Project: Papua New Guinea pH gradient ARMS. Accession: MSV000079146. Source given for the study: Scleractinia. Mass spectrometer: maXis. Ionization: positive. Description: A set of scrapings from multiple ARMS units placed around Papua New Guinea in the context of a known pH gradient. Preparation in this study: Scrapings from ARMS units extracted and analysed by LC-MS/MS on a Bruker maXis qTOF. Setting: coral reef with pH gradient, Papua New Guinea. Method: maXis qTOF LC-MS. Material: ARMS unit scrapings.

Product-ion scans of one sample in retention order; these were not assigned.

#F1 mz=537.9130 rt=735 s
90.9884(13) 128.9720(14) 130.0069(100) 158.9857(29) 161.0255(14)
193.1128(18) 196.2202(14) 198.0045(18) 200.9818(65) 238.1384(12)
266.0029(39) 282.3239(28) 367.9646(13) 430.9708(12)

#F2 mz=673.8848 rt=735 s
130.0085(37) 153.1459(17) 158.9881(40) 198.0085(26) 200.9769(60)
226.9833(95) 227.9844(27) 242.9618(18) 265.9999(100) 305.2087(16)
353.1542(16) 362.9840(23) 430.9729(16) 671.6932(29)

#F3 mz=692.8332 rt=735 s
158.9889(36) 200.9792(18) 216.9543(23) 226.9816(100) 229.7549(17)
310.9625(15) 349.1932(15) 352.9514(34) 354.9481(19) 366.9497(17)
422.9355(26) 436.9703(17) 472.9855(17) 558.6392(20)

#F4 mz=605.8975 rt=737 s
107.9801(19) 130.0058(21) 131.0108(21) 150.1497(24) 158.9888(43)
198.0090(22) 200.9821(69) 226.9876(100) 243.0583(21) 266.0054(95)
266.9970(20) 268.9860(20) 430.9951(19) 456.9347(20)

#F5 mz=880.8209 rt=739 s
226.9618(100) 242.9354(29) 401.9489(16) 430.9431(23) 451.9376(16)
469.9504(16) 472.9216(37) 474.9736(16) 540.9225(19) 608.9086(20)
676.9015(24) 702.9006(18) 741.9072(17) 810.6419(18)

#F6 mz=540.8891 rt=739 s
120.9938(16) 129.9938(32) 158.9710(51) 200.9600(100) 226.9622(54)
242.9363(38) 265.9763(16) 266.9780(20) 279.1458(16) 296.1701(16)
379.2011(16) 381.1064(17) 497.4015(24) 538.6180(20)

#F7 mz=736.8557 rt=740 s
158.9794(46) 226.9758(100) 227.9823(33) 265.9884(13) 294.9680(27)
362.9666(53) 367.2267(14) 430.9608(84) 465.2524(15) 498.9685(31)
566.9560(46) 567.0433(14) 634.9526(28) 702.9365(33)

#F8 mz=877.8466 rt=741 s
130.0047(12) 215.1500(12) 226.9759(100) 228.9722(18) 265.9929(18)
294.9681(13) 362.9661(33) 404.0136(12) 404.9457(16) 430.9641(33)
469.9768(21) 472.9619(29) 498.9460(18) 537.9733(17)

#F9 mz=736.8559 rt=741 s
158.9819(9) 226.9871(100) 294.9889(19) 362.9839(21) 430.9832(35)
431.9845(23) 465.5661(10) 498.9819(15) 499.9865(17) 566.9918(39)
567.9957(11) 641.9295(10) 702.9907(17) 720.9904(10)

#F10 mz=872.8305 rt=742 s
158.9851(14) 226.9860(100) 227.9980(9) 294.9903(8) 362.9849(37)
430.9856(48) 540.9680(8) 566.9856(13) 567.9801(8) 634.9879(13)
668.9523(8) 702.9935(10) 770.9799(20) 838.9578(8)

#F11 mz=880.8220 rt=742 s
217.1370(25) 226.9863(100) 362.9862(16) 378.2250(19) 401.9998(16)
472.9745(23) 475.0273(15) 500.9795(16) 512.0250(16) 540.9835(23)
605.9821(48) 608.9777(45) 676.9752(16) 747.0125(19)

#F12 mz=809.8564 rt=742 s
150.1511(47) 158.9841(59) 200.9811(35) 226.9203(21) 226.9847(100)
266.0036(63) 294.9908(25) 336.9886(32) 362.9911(24) 378.9608(25)
402.0020(40) 404.9744(31) 430.9853(36) 470.0009(82)

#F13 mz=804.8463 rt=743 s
158.9718(47) 226.9626(100) 227.9662(17) 294.9525(38) 362.9464(47)
430.9371(67) 498.9365(27) 558.9160(17) 566.9351(40) 570.8978(17)
634.9133(16) 668.2513(24) 702.9007(40) 770.8934(25)

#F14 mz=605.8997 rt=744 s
130.0029(14) 175.9726(14) 200.9723(54) 226.9747(100) 227.9781(24)
242.9578(14) 249.1872(14) 264.8749(13) 265.9911(55) 310.9527(18)
336.9629(36) 364.9774(14) 366.9459(21) 403.2154(14)

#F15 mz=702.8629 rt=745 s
158.9894(14) 226.9886(100) 294.9912(9) 362.9888(30) 363.9921(4)
430.9879(11) 431.9907(4) 498.9854(4)

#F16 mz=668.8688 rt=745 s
158.9882(31) 226.9876(100) 227.9930(14) 294.9890(21) 362.9868(45)
401.2489(11) 420.9408(9) 430.9841(35) 431.9982(14) 452.9799(10)
498.9814(26) 566.9818(21) 634.9819(17) 636.9832(10)

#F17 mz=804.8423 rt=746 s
158.9886(19) 159.0148(16) 226.9888(100) 230.9683(17) 362.9845(56)
430.9825(69) 498.9838(29) 499.9951(17) 566.9869(31) 567.9906(24)
692.9505(17) 702.9672(22) 703.0201(21) 770.9737(19)

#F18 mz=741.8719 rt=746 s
130.0076(27) 133.0089(19) 158.9871(20) 177.0211(17) 199.0140(17)
200.9822(39) 226.9864(100) 266.0074(62) 336.9850(21) 362.9872(28)
404.9868(29) 430.9866(35) 448.0246(18) 469.9903(24)

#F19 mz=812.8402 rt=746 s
150.1496(21) 151.1558(47) 226.9882(100) 266.0019(31) 362.9884(27)
381.3676(21) 430.9933(31) 470.0068(45) 472.9876(29) 473.9833(29)
538.0007(38) 540.9880(52) 566.9782(26) 608.9708(30)

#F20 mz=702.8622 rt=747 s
158.9711(10) 226.9639(100) 227.9660(4) 294.9546(9) 362.9485(29)
430.9411(15)

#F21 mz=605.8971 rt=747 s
129.9960(29) 158.9787(16) 197.9804(31) 200.9614(100) 226.9634(84)
265.9759(57) 266.9753(24) 267.0774(16) 268.9443(18) 336.9471(17)
349.1968(22) 362.9301(15) 378.2431(16) 438.2235(18)

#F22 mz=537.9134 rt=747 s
129.9942(53) 137.1417(15) 164.0844(16) 176.9491(16) 200.9629(100)
206.0990(17) 226.9669(23) 245.0035(18) 265.9824(32) 336.9255(17)
452.2791(13) 482.5674(14) 507.3166(17) 515.2052(15)

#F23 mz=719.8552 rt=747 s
158.9716(38) 200.9684(16) 226.9639(100) 242.9398(48) 265.9769(22)
266.0019(15) 294.9506(17) 294.9745(23) 299.0527(18) 311.9449(19)
362.9479(52) 378.9324(16) 447.9239(17) 537.9413(19)

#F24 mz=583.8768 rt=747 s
129.9970(11) 158.9745(28) 160.9738(12) 174.9454(17) 200.9664(20)
226.9624(100) 242.9404(21) 243.9533(11) 252.9927(14) 260.9333(11)
305.2000(11) 309.1801(11) 325.0711(13) 336.9568(10)

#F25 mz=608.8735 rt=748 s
200.9525(100) 226.9528(74) 242.9285(21) 249.1447(19) 265.9612(86)
270.9803(20) 336.9271(87) 355.0675(23) 362.9261(31) 401.9335(21)
404.9198(66) 406.9732(20) 430.9116(47) 472.9087(48)

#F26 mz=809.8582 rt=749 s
150.1286(17) 158.9652(26) 226.9513(100) 265.9620(31) 294.9418(18)
333.9551(33) 336.9272(35) 362.9304(26) 401.9358(25) 404.9108(37)
430.9162(46) 469.9325(21) 472.9045(25) 544.4982(18)

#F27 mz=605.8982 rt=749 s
129.9879(49) 135.0056(13) 151.1290(15) 158.9621(15) 175.9563(14)
200.9508(86) 221.9768(14) 226.9505(87) 235.1297(17) 265.9612(100)
266.9645(19) 336.9304(25) 375.9389(15) 447.3250(18)

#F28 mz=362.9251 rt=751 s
90.9786(16) 158.9658(100) 161.0564(8) 216.0426(7) 226.9582(14)
227.0316(10) 230.0641(9) 231.0709(8) 232.0585(10) 240.0663(9)
242.0502(7) 271.0889(7) 361.1943(8) 361.2224(9)

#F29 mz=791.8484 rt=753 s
158.9671(25) 226.9529(100) 294.9424(17) 334.9497(17) 336.9341(25)
353.0911(22) 362.9294(18) 365.9587(16) 430.9118(27) 498.9080(17)
566.8932(17) 788.4966(18) 789.5867(15) 789.6314(15)

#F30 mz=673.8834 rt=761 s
129.9932(16) 158.9612(40) 200.9533(44) 226.9505(74) 227.9517(27)
242.9247(19) 265.9619(100) 294.9329(37) 336.9248(53) 362.9399(34)
401.9330(17) 518.9905(17) 671.6278(26) 671.9167(19)

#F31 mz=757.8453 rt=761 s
158.9627(37) 226.9465(100) 227.9547(20) 322.2346(20) 352.8925(19)
362.9271(25) 401.9310(22) 420.8843(22) 430.9147(30) 488.8715(39)
608.8831(21) 619.5075(19) 620.5483(24) 755.4783(19)

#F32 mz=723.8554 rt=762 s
226.9501(100) 227.9457(16) 245.9403(14) 265.9660(25) 362.9186(20)
363.9279(16) 378.8873(14) 430.9098(38) 447.9010(39) 473.9136(15)
566.8846(18) 676.8651(18) 685.4442(36) 702.8535(16)

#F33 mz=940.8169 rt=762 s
226.9506(100) 227.9635(14) 294.9439(14) 362.9326(27) 430.9153(60)
472.9043(13) 498.9048(19) 566.8851(32) 634.8786(31) 694.8431(13)
703.8691(14) 771.8862(15) 838.8163(19) 872.8611(13)

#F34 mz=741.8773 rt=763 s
200.9501(40) 226.9498(34) 227.9513(22) 242.9244(21) 265.9620(100)
284.8998(20) 336.9253(31) 362.9205(61) 401.9341(32) 404.9188(41)
469.9235(28) 500.9060(19) 502.8791(19) 560.8374(21)

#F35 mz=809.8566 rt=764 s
150.1262(19) 151.1305(18) 226.9516(100) 242.9278(19) 265.9611(44)
268.9560(25) 336.9287(22) 362.9251(49) 382.9962(21) 404.9133(45)
430.9103(36) 469.9341(22) 471.0058(25) 652.4195(18)

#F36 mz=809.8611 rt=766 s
158.9626(34) 226.9525(86) 264.9356(19) 265.9638(35) 333.9486(18)
336.9278(32) 362.9294(37) 363.9292(27) 401.9409(100) 404.9160(59)
430.9155(33) 446.8975(27) 469.9214(31) 472.8863(22)

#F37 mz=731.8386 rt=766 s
200.9480(15) 226.9503(100) 242.9250(14) 254.9505(14) 257.9336(13)
265.9684(14) 298.9043(15) 362.9254(33) 369.9106(14) 414.1771(14)
420.8917(17) 422.8867(15) 430.9230(40) 498.8876(16)

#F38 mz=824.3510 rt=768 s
158.9609(24) 226.9525(100) 265.9691(23) 336.9366(16) 362.9285(33)
420.8810(17) 430.9180(31) 437.1922(15) 490.8923(18) 498.9107(23)
566.8856(15) 624.8484(18) 634.8805(23) 686.4399(20)

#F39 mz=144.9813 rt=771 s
103.9607(42) 105.9604(10) 121.9726(100) 122.0970(4) 123.9731(27)
131.9698(40) 133.9705(26)

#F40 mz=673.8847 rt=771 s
175.9587(16) 181.2033(17) 197.9923(14) 200.9593(41) 226.9586(74)
233.1300(15) 235.1338(16) 265.9731(100) 268.9554(15) 303.1040(15)
336.9433(26) 362.9479(33) 430.9710(18) 498.9280(14)

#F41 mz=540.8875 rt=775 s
129.9908(39) 132.9903(16) 158.9684(28) 159.9742(19) 197.9802(20)
200.9595(100) 226.9577(25) 243.9541(15) 265.9738(16) 335.1619(17)
337.0775(18) 379.9229(32) 450.5428(17) 491.2245(16)

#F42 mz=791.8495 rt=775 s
123.0482(20) 158.9696(34) 200.9738(17) 226.9603(100) 227.9674(14)
242.9373(18) 265.9791(23) 336.9319(22) 362.9392(43) 430.9315(70)
472.9213(27) 498.9133(18) 523.2105(16) 744.9109(15)

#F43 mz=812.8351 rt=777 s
150.1264(34) 158.9624(63) 226.9501(100) 294.9329(51) 401.9255(26)
404.9210(42) 430.9085(40) 472.9041(56) 498.8867(25) 537.9156(33)
538.9065(24) 540.8803(45) 566.8788(24) 608.8804(25)

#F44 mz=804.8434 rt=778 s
226.9503(100) 294.9365(17) 362.9243(45) 367.2806(9) 430.9082(51)
431.9177(10) 498.8984(23) 533.0420(12) 566.8862(18) 634.8714(13)
702.8607(19) 770.8481(10) 771.8801(9) 802.6839(12)

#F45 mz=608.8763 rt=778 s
124.9149(12) 129.9878(12) 158.9590(14) 200.9510(100) 205.0276(13)
226.9515(55) 242.9198(13) 243.9427(15) 265.9590(28) 270.9794(14)
336.9272(30) 437.2012(12) 498.1332(13) 540.8957(12)

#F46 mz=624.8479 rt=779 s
129.9878(15) 158.9614(30) 200.9525(43) 216.9199(31) 226.9493(100)
243.9450(16) 264.1191(16) 366.9135(16) 388.8677(17) 397.1907(19)
405.9184(18) 409.2895(16) 491.2898(16) 502.8795(23)

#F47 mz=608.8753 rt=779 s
158.9597(20) 200.9502(79) 226.9499(26) 240.0484(17) 242.9238(15)
265.9608(49) 266.9639(18) 268.9391(18) 336.9249(100) 362.9237(39)
402.9413(18) 404.9128(36) 430.9129(18) 447.9129(15)

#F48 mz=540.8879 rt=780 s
129.9854(16) 132.9888(35) 158.9602(27) 197.0817(15) 200.9487(100)
201.9476(17) 226.9510(93) 243.9413(31) 269.0684(15) 294.9395(25)
310.9275(16) 362.9194(20) 475.3127(19) 538.5916(15)

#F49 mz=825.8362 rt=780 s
158.9642(15) 226.9512(100) 265.9663(20) 336.9307(25) 362.9198(31)
430.9146(39) 498.9072(22) 556.8630(17) 557.0627(25) 570.8583(15)
608.8839(22) 624.8524(15) 634.8711(21) 812.8297(19)

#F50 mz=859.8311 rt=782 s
158.9892(28) 226.9848(100) 227.9925(17) 294.9602(16) 362.9799(54)
393.3434(14) 432.0083(15) 447.9745(17) 467.3062(17) 472.9696(15)
498.9816(22) 634.9758(16) 702.9717(16) 721.9715(16)

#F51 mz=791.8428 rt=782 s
226.9839(100) 227.0198(17) 266.0004(17) 294.9891(17) 362.9840(39)
380.9715(16) 430.9839(41) 472.9748(17) 499.0076(17) 553.9546(17)
608.9628(17) 634.9445(17) 702.9807(20) 787.7619(16)

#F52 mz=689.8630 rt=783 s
130.0059(13) 158.9855(38) 226.9848(100) 336.9716(18) 352.9507(25)
362.9840(44) 420.9470(20) 430.9850(32) 469.9933(21) 472.9764(16)
498.9767(20) 540.9727(21) 541.9902(19) 608.9707(14)

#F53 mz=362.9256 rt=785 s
90.9900(26) 125.9810(8) 158.9860(100) 226.9802(37) 230.0896(13)
230.1259(6) 232.0909(7) 233.0943(8) 240.0847(7) 242.0847(6)
249.1414(7) 340.1291(6) 346.2571(7) 361.1846(7)

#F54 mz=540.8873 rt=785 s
106.9681(10) 133.0059(8) 158.9854(16) 174.9576(11) 198.0034(11)
200.9789(100) 226.9784(24) 238.0829(10) 243.9768(9) 249.9557(9)
282.3328(8) 294.9755(9) 507.3012(13) 539.3610(12)

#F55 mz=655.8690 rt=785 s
158.9867(18) 200.9796(54) 226.9829(100) 227.9962(12) 265.9969(22)
268.9824(9) 298.9679(11) 315.1775(9) 336.9856(14) 337.9632(9)
430.9762(13) 455.1367(11) 472.9660(12) 653.4138(10)

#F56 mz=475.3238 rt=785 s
106.9701(48) 107.9811(49) 135.0235(36) 158.9852(62) 200.9808(100)
237.1441(54) 260.2292(39) 305.1980(37) 344.2268(46) 379.9648(39)
417.3779(49) 469.6622(42) 473.2578(37) 473.3270(42)

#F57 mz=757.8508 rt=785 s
158.9873(13) 226.9847(100) 266.0029(18) 336.9743(19) 352.9557(13)
362.9774(29) 367.2392(16) 404.9854(14) 430.9804(32) 472.9695(30)
488.9436(14) 566.9746(34) 676.9465(24) 744.9832(14)

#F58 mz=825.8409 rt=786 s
158.9872(25) 226.9827(100) 294.9811(21) 362.9785(49) 420.9398(30)
430.9727(61) 488.9377(29) 498.9593(19) 566.9733(37) 608.9675(18)
624.9438(20) 634.9783(27) 809.0338(23) 812.9456(24)

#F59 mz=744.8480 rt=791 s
158.9635(36) 200.9521(43) 226.9501(96) 242.9225(67) 336.9232(46)
362.9306(50) 404.9176(58) 430.9146(59) 472.9042(100) 498.9032(53)
540.8927(51) 566.8881(59) 608.8698(28) 702.8646(31)

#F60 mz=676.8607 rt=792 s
90.9794(12) 158.9659(16) 200.9518(100) 201.9562(17) 226.9516(88)
228.9632(11) 242.9226(10) 306.8911(10) 310.9284(9) 336.7320(10)
336.9298(63) 362.9276(19) 378.9142(21) 404.9236(35)
